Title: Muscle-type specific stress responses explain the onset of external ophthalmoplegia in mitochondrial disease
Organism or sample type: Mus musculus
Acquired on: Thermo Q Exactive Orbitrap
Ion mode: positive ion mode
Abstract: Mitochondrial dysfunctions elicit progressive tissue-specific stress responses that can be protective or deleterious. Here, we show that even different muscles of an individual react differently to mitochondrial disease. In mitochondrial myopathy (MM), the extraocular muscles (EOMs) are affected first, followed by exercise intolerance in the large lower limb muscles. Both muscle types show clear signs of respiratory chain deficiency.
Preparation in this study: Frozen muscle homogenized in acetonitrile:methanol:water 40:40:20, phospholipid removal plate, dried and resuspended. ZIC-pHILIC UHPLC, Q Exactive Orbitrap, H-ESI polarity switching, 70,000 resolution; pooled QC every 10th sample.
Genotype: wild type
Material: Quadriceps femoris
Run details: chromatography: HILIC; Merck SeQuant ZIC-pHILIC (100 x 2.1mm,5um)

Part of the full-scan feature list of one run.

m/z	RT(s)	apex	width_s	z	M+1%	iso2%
82.053	1360	1.5e6	9	-	-	-
74.097	1361	2.7e6	7	-	-	-
64.016	1362	5.4e5	87	-	-	-
59.061	1372	1.8e6	22	-	-	-
59.061	1379	1.8e6	6	-	-	-
114.066	1384	2.0e6	23	-	-	-
104.071	1384	9.9e5	35	-	-	-
81.045	1384	7.3e5	11	-	-	-
82.053	1385	1.8e6	9	-	-	-
74.096	1389	2.3e6	6	-	-	-
138.066	1392	2.5e5	41	-	-	-
128.954	1394	9.8e5	68	-	-	-
83.060	1400	2.6e6	12	-	-	-
81.045	1408	8.2e5	30	-	-	-
114.066	1410	2.0e6	19	-	-	-
128.954	1410	1.3e6	18	-	-	-
82.053	1412	2.0e6	24	-	-	-
104.071	1412	1.1e6	31	-	-	-
114.066	1418	1.8e6	5	-	-	-
128.954	1418	1.3e6	11	-	-	-
114.066	1431	2.1e6	13	-	-	-
128.953	1431	1.6e6	9	-	-	-
104.071	1431	1.3e6	11	-	-	-
64.016	1431	1.2e6	9	-	-	-
62.982	1432	8.4e5	47	-	-	-
128.954	1438	1.6e6	7	-	-	-
